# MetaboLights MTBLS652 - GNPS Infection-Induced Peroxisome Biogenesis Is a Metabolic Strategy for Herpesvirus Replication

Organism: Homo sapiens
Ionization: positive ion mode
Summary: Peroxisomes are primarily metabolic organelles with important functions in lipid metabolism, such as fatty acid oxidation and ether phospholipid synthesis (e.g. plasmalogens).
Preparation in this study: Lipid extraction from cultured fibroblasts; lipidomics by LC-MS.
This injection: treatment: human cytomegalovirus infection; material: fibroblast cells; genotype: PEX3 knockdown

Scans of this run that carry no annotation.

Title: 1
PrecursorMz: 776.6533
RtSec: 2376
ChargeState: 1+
peak_mz: [245.1981, 364.8713, 373.0903, 389.9494, 432.0357, 489.1803, 538.2006, 580.8784, 591.4753, 595.1233, 659.1381, 660.4498, 688.2215, 712.5941, 716.9598, 723.2829, 728.2828, 730.4435, 754.0903, 756.1369, 757.4845, 758.5742]
I: [207, 216, 291, 196, 152, 385, 149, 175, 565, 255, 367, 167, 159, 307, 178, 166, 195, 1000, 299, 164, 384, 475]

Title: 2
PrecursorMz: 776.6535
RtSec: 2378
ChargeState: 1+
peak_mz: [221.2500, 336.1172, 392.2138, 410.7844, 421.4637, 428.2989, 449.0428, 471.1228, 478.5405, 516.4438, 518.9625, 536.8685, 592.4904, 604.7500, 635.3676, 683.9159, 712.6936, 720.0834, 728.2905, 729.7740, 730.3352, 757.0964]
I: [87, 145, 101, 98, 98, 99, 123, 89, 123, 196, 140, 97, 227, 77, 117, 344, 108, 77, 183, 160, 1000, 328]

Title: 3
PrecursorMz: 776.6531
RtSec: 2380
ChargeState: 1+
peak_mz: [220.9167, 297.7500, 369.3885, 373.0922, 392.1321, 415.2068, 455.2931, 544.4167, 549.7500, 585.6995, 591.1218, 619.4038, 643.9620, 689.1951, 716.2553, 729.7046, 730.2935, 757.0834, 757.7916, 758.2920, 760.2007, 766.9565]
I: [77, 77, 152, 230, 130, 104, 159, 80, 86, 129, 400, 326, 164, 155, 206, 130, 1000, 104, 100, 112, 151, 120]

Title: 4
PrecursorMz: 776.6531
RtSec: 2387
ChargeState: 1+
peak_mz: [251.1202, 321.2500, 392.2100, 489.0833, 538.3975, 568.9672, 578.1196, 591.0306, 591.5834, 617.0085, 618.1931, 641.0364, 645.5834, 659.7958, 718.4632, 730.0118, 730.5596, 731.5834, 732.3733, 739.3759, 758.3722, 759.2394]
I: [80, 69, 104, 71, 235, 108, 127, 217, 74, 219, 144, 135, 79, 203, 101, 1000, 309, 66, 89, 113, 213, 151]

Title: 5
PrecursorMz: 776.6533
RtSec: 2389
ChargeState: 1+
peak_mz: [350.1634, 353.0341, 420.1264, 426.3642, 429.2018, 449.2910, 461.2964, 464.1344, 478.4472, 591.4637, 610.2080, 641.1934, 667.9485, 672.0953, 707.4440, 713.1685, 717.2868, 728.1292, 730.3551, 734.0403, 745.6667, 748.4483]
I: [291, 208, 153, 143, 135, 95, 107, 123, 122, 477, 96, 143, 302, 213, 146, 113, 152, 110, 1000, 202, 88, 170]

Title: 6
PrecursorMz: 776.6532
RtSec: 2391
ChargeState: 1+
peak_mz: [297.8790, 298.7804, 392.1988, 423.0497, 445.8349, 478.5383, 524.3347, 552.5176, 566.3705, 591.0323, 636.9274, 641.2824, 644.1214, 647.5328, 659.2610, 661.2108, 676.5000, 705.0735, 715.7092, 730.2712, 757.4999, 758.9092]
I: [153, 98, 161, 113, 179, 101, 222, 264, 146, 88, 135, 87, 203, 93, 407, 73, 77, 197, 149, 1000, 130, 244]

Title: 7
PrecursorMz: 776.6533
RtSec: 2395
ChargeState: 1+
peak_mz: [429.0422, 458.0374, 460.8688, 540.1110, 559.4167, 577.5834, 591.0427, 626.3633, 634.6984, 635.5677, 644.2120, 659.5834, 661.4548, 695.3203, 702.7981, 729.0000, 730.3762, 732.2500, 740.3014, 758.3458, 759.0282, 767.2488]
I: [129, 128, 111, 134, 50, 55, 99, 101, 153, 232, 73, 55, 94, 74, 87, 57, 1000, 77, 117, 340, 311, 182]

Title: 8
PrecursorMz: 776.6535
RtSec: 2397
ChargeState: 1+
peak_mz: [294.2907, 432.2521, 434.4702, 457.4466, 458.0833, 565.1286, 581.0428, 590.3750, 591.1616, 595.5834, 606.8831, 641.2500, 646.7883, 647.6101, 664.2776, 689.0306, 729.8621, 731.0793, 738.3330, 758.0209, 759.1553, 768.0834]
I: [205, 183, 171, 167, 103, 125, 161, 260, 432, 111, 171, 95, 274, 161, 169, 219, 1000, 205, 257, 415, 275, 86]

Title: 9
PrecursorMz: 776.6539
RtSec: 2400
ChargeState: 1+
peak_mz: [288.1667, 317.1667, 372.2957, 387.2004, 457.5500, 458.4488, 473.2500, 503.2500, 538.1326, 603.9589, 613.7021, 620.6119, 640.9653, 642.0452, 658.2500, 694.9590, 707.7618, 713.1202, 722.0503, 730.3094, 732.9664, 758.2100]
I: [59, 57, 92, 177, 145, 119, 62, 79, 90, 134, 105, 112, 86, 158, 65, 141, 219, 119, 153, 1000, 100, 254]

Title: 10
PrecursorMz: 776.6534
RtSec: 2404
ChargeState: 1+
peak_mz: [431.2500, 502.7079, 524.0833, 574.8334, 600.8334, 609.3662, 613.2867, 620.3334, 626.7500, 638.9167, 654.8370, 657.6177, 658.6301, 676.6251, 688.2951, 698.5834, 715.6667, 730.3582, 740.2967, 754.3334, 757.6085, 758.9607]
I: [65, 220, 79, 54, 80, 107, 135, 55, 63, 61, 198, 138, 389, 109, 145, 59, 102, 1000, 173, 81, 185, 109]

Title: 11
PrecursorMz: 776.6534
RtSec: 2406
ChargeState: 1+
peak_mz: [236.9658, 369.0288, 370.7990, 392.0833, 502.7345, 538.7971, 591.4647, 606.4115, 626.9493, 640.9525, 659.3640, 668.0784, 677.1246, 686.9645, 687.6240, 712.4089, 716.2005, 729.9790, 730.5002, 732.8756, 758.5267, 759.2029]
I: [111, 187, 115, 74, 234, 115, 186, 368, 115, 113, 223, 282, 196, 337, 125, 249, 132, 521, 208, 95, 1000, 163]

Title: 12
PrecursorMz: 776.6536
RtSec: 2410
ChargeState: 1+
peak_mz: [295.7990, 372.2930, 389.9581, 430.4661, 456.1271, 475.1237, 591.2501, 591.8735, 630.5312, 639.0834, 647.6329, 648.4044, 705.3723, 713.6182, 718.2931, 728.9602, 729.9188, 730.7839, 757.5834, 758.2622, 759.1661, 768.6226]
I: [177, 131, 131, 149, 122, 118, 257, 186, 162, 119, 186, 313, 162, 216, 355, 281, 422, 150, 135, 1000, 286, 157]

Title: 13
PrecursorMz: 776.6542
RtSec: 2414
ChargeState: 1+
peak_mz: [333.6906, 508.0397, 521.2024, 533.0498, 537.0560, 555.1150, 578.2974, 591.2836, 605.6316, 611.3659, 627.1197, 656.6983, 659.0466, 669.9873, 679.2802, 698.7902, 714.4093, 739.6941, 757.6630, 758.4218, 759.1138, 774.4655]
I: [179, 194, 177, 196, 150, 302, 178, 198, 165, 291, 189, 143, 168, 310, 185, 235, 312, 414, 263, 1000, 139, 132]

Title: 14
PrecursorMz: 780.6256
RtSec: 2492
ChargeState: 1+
peak_mz: [421.4519, 446.7750, 508.7179, 585.0454, 627.0747, 638.6841, 639.2831, 656.5196, 682.1771, 694.2975, 721.1384, 753.7583, 762.1809, 762.7276, 763.4069]
I: [25, 29, 25, 28, 30, 74, 1000, 121, 30, 34, 24, 52, 82, 166, 43]

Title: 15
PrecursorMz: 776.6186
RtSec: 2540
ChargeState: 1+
peak_mz: [304.3601, 341.3678, 391.9598, 404.0273, 433.7112, 505.7792, 511.2798, 524.1212, 525.0404, 557.5450, 584.1326, 635.1496, 635.6956, 645.2446, 647.1215, 658.6627, 688.7843, 695.7941, 730.0988, 732.2571, 744.6191, 758.3987]
I: [34, 32, 22, 30, 21, 38, 34, 33, 21, 37, 27, 1000, 356, 43, 26, 46, 32, 22, 121, 43, 29, 290]

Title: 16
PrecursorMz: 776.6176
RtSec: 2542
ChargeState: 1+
peak_mz: [356.6988, 392.1282, 432.9559, 444.6631, 610.0336, 633.5444, 635.3371, 715.1157, 716.3057, 717.3734, 730.1896, 731.0336, 741.2947, 758.1510, 758.8192]
I: [24, 22, 23, 55, 20, 44, 1000, 35, 49, 48, 120, 54, 27, 144, 147]

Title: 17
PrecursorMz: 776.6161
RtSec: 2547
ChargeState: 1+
peak_mz: [319.0557, 371.9555, 379.0156, 385.1273, 444.8320, 494.4120, 516.3691, 528.7997, 602.8594, 616.0378, 628.2764, 635.4078, 645.1299, 647.2077, 658.6089, 676.8910, 682.1192, 705.1345, 713.1093, 730.2650, 758.4226, 759.2469]
I: [27, 22, 63, 20, 34, 35, 21, 22, 34, 20, 26, 1000, 32, 32, 49, 34, 31, 31, 23, 116, 183, 37]

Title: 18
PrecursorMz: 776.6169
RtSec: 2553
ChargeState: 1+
peak_mz: [280.8050, 510.0395, 544.2411, 562.7159, 591.1461, 634.5449, 635.2917, 637.7132, 644.9167, 658.8828, 661.3760, 671.4070, 677.5491, 693.7095, 729.6637, 730.2763, 740.1427, 755.8084, 757.7068, 758.5224, 759.0912, 766.4758]
I: [43, 41, 68, 43, 30, 27, 1000, 34, 31, 36, 100, 63, 37, 47, 46, 76, 96, 212, 31, 134, 61, 52]

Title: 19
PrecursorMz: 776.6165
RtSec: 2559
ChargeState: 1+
peak_mz: [311.2961, 380.3266, 404.0438, 421.0357, 430.8881, 561.9673, 591.2956, 634.7333, 635.3439, 644.8713, 658.7186, 659.4432, 684.1530, 687.1155, 716.1284, 726.6934, 729.6698, 730.6285, 731.4076, 744.8012, 757.7314, 758.5580]
I: [46, 72, 46, 38, 46, 52, 40, 73, 1000, 50, 130, 63, 66, 48, 69, 50, 56, 30, 64, 34, 104, 342]

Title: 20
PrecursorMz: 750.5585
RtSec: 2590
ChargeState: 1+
peak_mz: [390.1569, 473.0000, 562.1716, 576.2803, 583.3169, 584.1416, 606.6372, 619.1609, 642.4602, 647.0834, 651.5331, 655.2136, 660.8252, 703.6736, 704.6880, 705.2822, 707.8778, 710.3754, 716.6150, 732.0297, 732.6931, 733.3623]
I: [387, 69, 248, 114, 158, 1000, 113, 188, 78, 82, 147, 153, 187, 289, 251, 100, 84, 170, 152, 408, 344, 427]

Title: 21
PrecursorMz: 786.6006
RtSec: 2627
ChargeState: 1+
peak_mz: [301.2500, 307.3333, 344.9722, 364.1301, 385.0833, 391.4633, 463.9519, 502.0833, 504.3570, 520.2500, 529.2072, 584.1648, 603.0000, 645.1544, 687.9539, 717.9574, 726.2818, 739.5834, 750.3334, 751.0373, 768.4094, 769.1279]
I: [64, 72, 108, 90, 49, 154, 105, 62, 132, 50, 91, 181, 57, 93, 159, 118, 141, 80, 54, 86, 1000, 161]

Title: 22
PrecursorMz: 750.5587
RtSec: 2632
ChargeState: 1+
peak_mz: [311.2062, 345.6667, 385.2042, 387.6667, 389.9831, 459.1747, 462.8772, 584.0236, 597.1993, 609.7960, 628.8334, 648.1168, 663.5408, 693.3251, 703.3011, 704.0763, 706.5834, 707.4023, 713.9547, 729.7448, 731.5000, 732.2521]
I: [217, 87, 146, 75, 299, 294, 116, 997, 208, 181, 83, 138, 116, 398, 140, 614, 92, 294, 167, 225, 85, 1000]

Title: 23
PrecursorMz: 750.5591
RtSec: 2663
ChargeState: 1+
peak_mz: [390.0319, 439.2837, 472.9025, 493.1385, 518.1385, 562.5430, 584.0109, 601.5406, 615.1324, 617.4509, 623.7001, 641.7018, 663.2775, 682.0750, 687.5389, 703.5547, 704.0939, 705.0372, 706.0497, 711.4434, 732.8270, 734.2818]
I: [1000, 159, 263, 261, 142, 154, 541, 104, 327, 221, 158, 118, 198, 401, 101, 487, 395, 394, 146, 151, 298, 178]

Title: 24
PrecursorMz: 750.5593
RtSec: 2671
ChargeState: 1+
peak_mz: [263.0372, 359.1280, 367.0517, 390.1463, 431.7828, 434.0833, 541.6271, 546.0424, 584.1982, 584.9701, 607.4474, 608.7006, 631.4581, 681.3804, 682.0590, 693.3716, 704.0574, 704.9667, 705.8658, 707.0272, 732.6992, 733.2014]
I: [189, 127, 134, 352, 186, 125, 234, 176, 398, 171, 193, 192, 222, 301, 361, 138, 1000, 528, 148, 169, 389, 246]

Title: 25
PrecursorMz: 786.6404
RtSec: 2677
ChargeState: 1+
peak_mz: [313.1280, 364.2108, 376.2833, 423.2666, 474.1639, 739.7895, 768.3344, 778.7160]
I: [58, 110, 21, 43, 1000, 21, 126, 21]

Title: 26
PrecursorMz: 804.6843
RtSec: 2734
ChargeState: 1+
peak_mz: [322.3289, 358.2975, 415.1144, 467.0394, 488.9535, 524.3451, 547.0061, 548.5735, 549.1647, 549.7903, 618.3687, 698.5314, 722.8633, 746.3639, 758.0154, 761.3771, 762.3173, 770.4462, 770.9572, 785.4161, 786.1313, 786.7018]
I: [187, 206, 234, 155, 193, 264, 219, 322, 164, 119, 86, 133, 159, 128, 576, 140, 318, 224, 351, 350, 1000, 723]

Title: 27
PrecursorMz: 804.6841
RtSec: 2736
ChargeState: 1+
peak_mz: [355.0403, 414.9533, 432.9592, 488.9739, 549.1667, 658.1265, 683.5118, 686.3721, 687.5483, 689.6224, 696.8584, 705.3688, 719.4529, 730.0494, 746.4472, 757.9933, 770.5929, 771.5350, 784.4414, 785.6302, 786.3757, 787.1259]
I: [38, 73, 41, 339, 32, 38, 76, 215, 46, 43, 66, 49, 69, 68, 56, 186, 96, 45, 63, 65, 1000, 60]

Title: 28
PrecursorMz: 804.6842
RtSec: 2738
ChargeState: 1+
peak_mz: [415.0304, 488.8113, 505.4572, 521.3675, 548.9441, 562.0476, 565.8790, 589.5346, 661.2500, 668.1191, 685.3445, 685.8634, 687.1985, 698.4619, 719.0000, 723.2914, 736.9871, 745.0834, 759.3879, 770.6788, 786.0079, 786.6262]
I: [95, 346, 62, 86, 331, 90, 97, 138, 43, 110, 106, 99, 168, 89, 41, 97, 149, 45, 94, 175, 184, 1000]

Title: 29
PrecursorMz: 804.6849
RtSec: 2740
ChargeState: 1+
peak_mz: [355.1594, 401.2080, 414.7062, 439.5000, 457.3679, 459.3770, 472.2787, 489.0611, 517.2957, 524.1334, 526.1667, 542.4493, 565.7860, 566.3713, 602.8449, 633.5000, 682.8783, 686.2931, 770.5695, 785.5291, 786.5468, 796.3960]
I: [117, 63, 54, 40, 131, 68, 72, 67, 56, 113, 37, 93, 56, 56, 148, 39, 53, 113, 272, 503, 1000, 222]

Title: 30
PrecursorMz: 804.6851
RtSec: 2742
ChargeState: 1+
peak_mz: [354.8181, 380.2887, 414.9881, 488.8229, 490.7866, 538.0251, 548.7772, 552.0501, 566.2676, 657.7839, 662.7127, 682.3713, 685.3730, 687.4922, 713.0438, 757.9601, 758.6356, 761.0790, 767.7854, 770.5252, 785.5091, 786.5604]
I: [453, 71, 191, 366, 118, 102, 317, 120, 244, 83, 67, 101, 114, 300, 89, 70, 238, 133, 76, 216, 170, 1000]

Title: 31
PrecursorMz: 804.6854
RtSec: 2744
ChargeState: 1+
peak_mz: [354.8742, 400.9527, 415.0475, 438.3644, 488.8043, 514.6127, 548.7910, 566.2928, 590.9440, 609.8848, 642.0576, 682.2463, 686.7032, 741.0278, 758.0297, 768.2800, 770.5975, 786.1426, 786.7285, 787.2933, 794.4542, 796.5834]
I: [75, 77, 81, 103, 544, 115, 307, 78, 110, 110, 122, 169, 80, 112, 215, 113, 332, 1000, 566, 73, 137, 57]

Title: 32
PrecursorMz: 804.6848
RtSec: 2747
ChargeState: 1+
peak_mz: [393.4615, 435.1331, 488.9459, 523.4415, 549.5458, 605.3560, 672.1639, 688.6158, 690.7162, 696.7102, 705.6252, 710.1356, 722.2995, 722.9641, 757.7036, 758.2817, 768.9188, 770.5502, 785.5856, 786.4708, 787.3730, 794.2047]
I: [82, 66, 220, 69, 92, 226, 131, 62, 78, 64, 75, 63, 68, 65, 188, 276, 152, 153, 171, 1000, 114, 62]

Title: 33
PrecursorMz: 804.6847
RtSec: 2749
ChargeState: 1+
peak_mz: [266.9653, 297.9641, 299.2842, 355.0194, 414.9816, 488.6688, 538.3707, 548.6577, 549.2029, 562.4167, 583.7048, 683.1171, 686.8846, 692.5834, 757.5011, 758.5548, 762.1119, 770.4797, 772.8334, 786.0135, 786.7067, 787.2845]
I: [123, 87, 136, 166, 225, 330, 120, 349, 183, 51, 146, 107, 105, 71, 135, 461, 116, 357, 49, 1000, 338, 200]

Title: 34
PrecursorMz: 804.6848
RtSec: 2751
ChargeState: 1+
peak_mz: [354.9587, 485.3430, 489.0436, 500.4082, 546.9638, 548.8609, 562.2023, 566.3286, 584.1307, 632.3279, 643.9501, 667.5541, 675.6943, 740.7060, 758.2114, 758.8429, 760.5073, 763.1173, 767.4464, 770.6223, 785.4124, 786.4279]
I: [109, 350, 314, 165, 146, 398, 195, 297, 128, 295, 103, 194, 160, 321, 770, 451, 234, 107, 189, 307, 339, 1000]

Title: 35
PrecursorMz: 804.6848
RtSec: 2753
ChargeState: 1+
peak_mz: [270.9665, 290.2990, 303.0520, 415.0800, 466.3691, 488.7558, 548.7816, 575.9686, 583.6403, 611.2466, 672.4528, 688.6151, 736.9498, 740.3820, 756.6215, 757.8584, 758.4433, 759.4692, 768.0391, 770.7407, 786.4369, 787.6581]
I: [71, 81, 73, 119, 83, 179, 180, 86, 86, 165, 94, 115, 92, 67, 84, 577, 486, 88, 163, 604, 1000, 149]

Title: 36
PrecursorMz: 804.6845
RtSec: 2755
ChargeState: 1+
peak_mz: [281.2158, 374.7773, 400.7865, 414.9465, 438.3617, 475.1247, 488.7377, 523.4023, 548.9315, 602.4624, 621.3798, 669.0539, 684.0519, 688.0325, 697.5295, 705.3908, 757.7410, 758.3083, 765.7593, 770.7520, 785.4654, 786.3975]
I: [56, 81, 57, 189, 71, 80, 375, 85, 124, 56, 68, 95, 62, 66, 66, 165, 322, 535, 120, 97, 75, 1000]

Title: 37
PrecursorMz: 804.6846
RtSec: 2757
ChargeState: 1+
peak_mz: [266.9939, 354.7867, 414.8668, 488.9675, 548.4553, 566.2155, 604.9581, 609.0309, 629.9523, 642.5397, 643.6922, 674.6165, 682.8138, 687.2751, 742.2908, 758.2980, 760.2571, 769.6924, 770.5727, 785.5992, 786.5726, 787.2100]
I: [156, 92, 107, 89, 195, 221, 81, 117, 153, 124, 107, 83, 140, 164, 141, 737, 121, 108, 214, 112, 1000, 137]

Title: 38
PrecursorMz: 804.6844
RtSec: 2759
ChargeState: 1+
peak_mz: [415.0210, 488.7674, 532.7115, 548.4953, 562.2358, 566.3804, 590.9756, 603.0485, 605.6250, 608.8576, 645.1196, 662.0301, 687.2404, 704.5403, 757.2723, 758.2664, 758.9175, 770.6196, 779.2994, 784.8900, 786.0832, 786.9909]
I: [187, 395, 68, 420, 190, 84, 87, 90, 68, 101, 86, 91, 200, 122, 216, 1000, 155, 145, 126, 152, 516, 209]

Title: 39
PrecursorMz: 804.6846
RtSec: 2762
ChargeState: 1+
peak_mz: [228.7902, 281.0818, 342.1604, 355.1392, 414.9420, 488.8818, 506.3295, 524.1965, 548.6760, 566.4383, 670.0348, 680.8332, 683.1323, 689.6286, 703.2890, 705.7429, 758.1898, 768.9481, 770.5287, 774.2421, 786.2685, 786.7997]
I: [85, 109, 96, 227, 330, 275, 101, 76, 147, 205, 124, 99, 64, 63, 70, 118, 1000, 82, 73, 103, 663, 585]

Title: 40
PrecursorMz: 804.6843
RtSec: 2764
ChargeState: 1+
peak_mz: [355.1751, 449.8048, 491.4413, 548.8707, 566.3735, 588.3766, 647.5238, 654.0527, 682.8334, 683.7033, 687.1987, 696.3761, 726.8019, 734.9545, 744.3763, 745.1517, 757.3701, 758.2222, 759.2138, 785.7079, 786.3369, 786.9881]
I: [100, 60, 70, 52, 108, 55, 67, 76, 29, 52, 52, 46, 98, 56, 60, 123, 243, 1000, 45, 52, 681, 102]

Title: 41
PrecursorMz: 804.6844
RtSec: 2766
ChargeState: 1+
peak_mz: [354.9117, 414.9100, 433.4502, 461.0689, 474.7441, 488.9802, 548.7586, 584.4504, 615.0453, 619.4658, 651.2823, 694.9531, 730.3738, 749.8670, 758.1158, 758.6300, 767.7997, 769.5483, 770.2624, 770.9238, 786.4170, 787.0443]
I: [72, 164, 52, 72, 122, 334, 437, 75, 102, 67, 106, 83, 58, 70, 967, 324, 188, 54, 112, 81, 1000, 82]

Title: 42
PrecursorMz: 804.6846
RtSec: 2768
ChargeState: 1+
peak_mz: [354.9498, 396.2911, 420.1272, 428.9712, 488.8397, 516.3798, 524.2753, 548.3515, 548.9703, 562.1261, 635.7927, 656.6279, 678.9611, 719.7894, 756.8693, 758.2716, 768.5858, 770.5255, 777.1667, 783.6932, 786.4121, 787.3790]
I: [64, 44, 57, 57, 349, 44, 70, 111, 58, 65, 78, 44, 39, 57, 58, 1000, 148, 272, 39, 39, 591, 75]

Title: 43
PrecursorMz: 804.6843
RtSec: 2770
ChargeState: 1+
peak_mz: [310.9629, 355.0376, 414.9833, 417.9641, 433.2102, 524.0818, 534.3760, 548.4666, 566.2549, 585.1354, 645.9462, 678.5714, 687.3768, 718.9490, 726.3772, 740.4479, 742.2029, 757.8130, 758.4744, 770.3090, 770.8217, 786.4818]
I: [51, 80, 116, 65, 50, 95, 117, 56, 293, 73, 89, 130, 54, 57, 115, 75, 56, 1000, 859, 139, 171, 671]

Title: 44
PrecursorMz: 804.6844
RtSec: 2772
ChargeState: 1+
peak_mz: [354.8962, 414.8143, 488.8229, 491.5417, 523.7925, 536.2144, 566.4995, 602.4659, 620.8015, 641.4522, 669.4488, 671.9474, 689.2899, 697.7926, 756.7966, 758.2358, 759.5928, 767.3616, 770.6703, 773.7994, 786.3928, 786.9314]
I: [165, 229, 133, 55, 50, 63, 91, 90, 75, 49, 61, 74, 163, 68, 56, 1000, 269, 102, 145, 89, 583, 239]

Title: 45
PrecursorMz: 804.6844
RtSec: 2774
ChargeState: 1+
peak_mz: [295.1151, 354.9557, 422.2106, 488.7893, 524.1230, 536.3909, 545.0000, 616.1667, 629.4083, 663.5000, 671.2037, 698.1667, 720.2958, 738.8836, 742.6079, 754.4586, 757.5483, 758.2465, 762.5290, 771.0980, 785.6671, 786.6018]
I: [68, 140, 83, 311, 117, 68, 37, 41, 126, 36, 66, 46, 68, 61, 126, 66, 54, 1000, 77, 219, 85, 200]

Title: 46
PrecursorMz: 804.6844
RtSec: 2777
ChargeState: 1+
peak_mz: [354.8672, 385.0304, 414.7879, 488.8210, 503.1176, 510.3333, 532.9196, 548.9221, 566.1667, 589.5000, 604.5456, 621.5000, 687.1046, 693.5000, 725.7916, 758.3040, 766.7053, 769.9708, 770.7226, 785.8929, 786.6194, 787.3004]
I: [167, 52, 71, 110, 45, 33, 140, 543, 28, 32, 60, 28, 54, 27, 85, 1000, 41, 58, 163, 182, 553, 86]

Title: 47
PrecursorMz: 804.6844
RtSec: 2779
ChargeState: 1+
peak_mz: [315.2500, 423.1667, 488.8845, 489.5833, 524.1581, 548.7155, 566.2933, 568.9500, 621.1345, 688.4591, 689.4703, 698.5388, 704.4600, 721.6149, 726.0530, 756.2464, 758.3010, 759.4437, 770.7642, 773.8865, 786.3920, 787.1788]
I: [31, 38, 179, 36, 87, 290, 198, 45, 73, 49, 58, 45, 39, 67, 60, 143, 1000, 66, 318, 99, 608, 138]

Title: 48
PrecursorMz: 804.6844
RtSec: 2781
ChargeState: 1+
peak_mz: [354.8327, 415.0471, 432.3666, 488.8656, 524.1644, 529.0701, 545.8613, 548.7134, 621.5826, 688.1309, 724.1337, 740.8766, 741.5331, 757.7530, 758.5251, 760.1312, 761.5316, 768.4503, 770.5768, 785.9595, 786.6042, 787.3605]
I: [271, 114, 109, 376, 142, 177, 103, 261, 150, 99, 112, 85, 108, 720, 800, 150, 96, 100, 248, 654, 1000, 170]

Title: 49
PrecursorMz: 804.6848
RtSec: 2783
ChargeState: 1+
peak_mz: [400.7939, 414.7643, 425.2500, 434.3729, 488.9696, 528.2789, 548.5443, 549.0795, 619.7145, 621.7031, 669.1667, 683.1233, 687.3682, 689.5479, 719.2148, 757.6290, 758.2704, 769.0421, 775.4567, 785.1074, 786.4220, 787.3426]
I: [29, 146, 25, 42, 107, 87, 129, 89, 35, 44, 31, 51, 37, 32, 50, 37, 1000, 30, 32, 81, 437, 75]

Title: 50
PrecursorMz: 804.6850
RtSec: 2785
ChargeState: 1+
peak_mz: [354.8791, 401.0563, 475.1432, 488.7390, 502.3608, 524.3910, 531.3333, 608.9476, 619.2740, 622.5300, 662.3835, 685.2052, 696.4493, 705.9745, 708.7430, 745.2950, 758.1745, 760.0834, 770.7834, 777.2866, 785.5594, 786.6600]
I: [69, 129, 76, 128, 66, 104, 44, 60, 85, 60, 56, 66, 53, 192, 76, 51, 1000, 43, 70, 87, 185, 690]

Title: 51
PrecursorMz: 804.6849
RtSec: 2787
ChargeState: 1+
peak_mz: [269.9502, 400.9167, 414.9492, 422.2098, 546.4167, 548.7820, 569.2820, 589.2784, 696.7155, 698.0209, 702.1207, 705.0432, 705.6577, 716.4863, 727.5419, 733.2130, 744.7064, 757.7183, 758.3513, 770.6958, 786.1656, 786.9164]
I: [62, 46, 69, 49, 43, 347, 126, 77, 69, 301, 134, 91, 255, 64, 61, 74, 76, 140, 1000, 188, 348, 137]

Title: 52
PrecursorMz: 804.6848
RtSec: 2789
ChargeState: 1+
peak_mz: [283.8691, 413.2135, 414.9254, 422.2784, 432.3040, 488.8398, 522.0311, 524.2551, 547.7952, 548.8964, 576.6328, 647.0527, 702.2776, 709.1230, 746.7100, 758.3309, 760.4686, 761.2467, 770.6019, 784.0734, 785.8007, 786.3632]
I: [100, 69, 194, 88, 107, 240, 80, 250, 72, 129, 75, 79, 86, 70, 80, 1000, 71, 151, 268, 138, 70, 560]

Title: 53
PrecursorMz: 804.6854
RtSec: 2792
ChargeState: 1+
peak_mz: [344.7856, 402.6667, 415.0504, 432.2634, 478.4167, 488.7382, 538.3674, 548.7981, 576.4561, 677.8334, 686.8076, 687.7482, 745.0457, 746.1092, 751.9499, 757.4521, 758.2902, 770.7355, 774.2955, 786.3963, 786.9371, 794.5000]
I: [101, 44, 100, 61, 41, 544, 67, 138, 107, 43, 282, 97, 103, 145, 171, 113, 1000, 174, 62, 961, 104, 45]

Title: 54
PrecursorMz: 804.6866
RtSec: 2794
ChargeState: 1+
peak_mz: [355.0900, 488.8648, 516.0385, 548.7769, 579.6984, 587.5493, 683.2942, 687.3693, 689.7861, 691.2136, 729.2833, 740.7946, 741.3798, 743.8913, 747.7122, 757.5882, 758.3308, 770.6299, 772.2825, 786.0944, 786.9815, 787.7734]
I: [97, 297, 62, 78, 65, 68, 73, 103, 63, 103, 80, 94, 179, 84, 80, 553, 1000, 182, 90, 849, 389, 95]

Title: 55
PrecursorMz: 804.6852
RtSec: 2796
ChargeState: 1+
peak_mz: [327.0000, 414.9040, 435.2500, 488.8277, 498.2852, 519.8333, 524.3087, 547.2114, 548.9822, 550.3714, 582.2076, 658.3671, 722.2781, 731.2500, 738.2456, 757.2757, 758.2138, 761.5754, 762.9512, 770.4524, 786.4535, 796.7880]
I: [47, 352, 45, 250, 61, 46, 186, 62, 283, 122, 89, 86, 111, 44, 121, 104, 955, 125, 78, 95, 1000, 63]

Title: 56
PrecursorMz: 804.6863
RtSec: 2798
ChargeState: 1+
peak_mz: [428.6667, 429.3626, 474.7760, 488.6678, 510.2000, 549.0349, 552.9167, 619.3215, 637.2929, 689.6231, 690.5000, 704.5000, 723.7795, 730.1374, 742.3765, 758.2463, 768.1262, 770.6191, 783.8818, 786.3774, 787.1183, 787.6213]
I: [70, 93, 164, 132, 133, 80, 48, 227, 96, 61, 48, 56, 102, 97, 115, 1000, 174, 789, 75, 961, 127, 82]

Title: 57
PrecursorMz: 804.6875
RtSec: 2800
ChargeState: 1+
peak_mz: [311.2851, 389.4651, 415.1183, 418.3160, 460.9594, 488.9161, 547.5430, 548.4965, 562.2088, 563.1714, 591.2020, 687.2962, 722.5388, 741.2166, 746.5317, 756.3025, 757.3860, 758.1506, 762.7864, 770.9933, 786.1725, 786.8667]
I: [119, 100, 102, 214, 88, 427, 107, 192, 92, 160, 128, 106, 107, 104, 182, 153, 148, 538, 129, 195, 1000, 271]

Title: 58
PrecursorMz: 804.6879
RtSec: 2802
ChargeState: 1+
peak_mz: [322.0426, 381.0395, 488.9799, 512.2163, 539.0455, 546.0985, 608.7852, 621.6145, 668.6305, 675.2945, 682.8647, 688.1478, 705.3668, 711.8793, 721.0266, 736.0398, 759.3638, 767.4880, 770.5663, 771.5501, 786.3920, 787.0463]
I: [55, 58, 314, 101, 84, 145, 51, 53, 55, 87, 125, 161, 111, 121, 84, 74, 71, 137, 126, 60, 1000, 115]

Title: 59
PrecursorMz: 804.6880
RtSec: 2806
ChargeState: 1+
peak_mz: [275.2853, 365.3022, 401.0362, 414.9488, 463.9178, 485.8712, 488.8189, 523.9134, 537.7739, 542.5434, 548.8357, 606.2754, 630.6904, 663.7006, 722.4155, 740.7142, 741.6946, 745.2162, 754.5425, 758.2511, 770.4025, 786.3447]
I: [102, 102, 133, 234, 267, 178, 563, 156, 108, 112, 310, 109, 112, 168, 164, 100, 136, 131, 182, 1000, 205, 866]

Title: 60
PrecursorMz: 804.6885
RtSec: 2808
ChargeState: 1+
peak_mz: [281.0418, 371.8757, 414.8756, 488.9181, 520.9484, 524.1332, 548.6744, 566.3812, 664.8654, 687.0336, 689.9430, 698.0000, 709.9485, 712.7855, 716.0834, 748.0834, 757.9667, 758.4905, 770.4641, 785.5003, 786.3154, 786.9742]
I: [66, 97, 68, 557, 60, 88, 162, 92, 54, 71, 91, 33, 69, 94, 29, 36, 247, 158, 137, 89, 1000, 301]
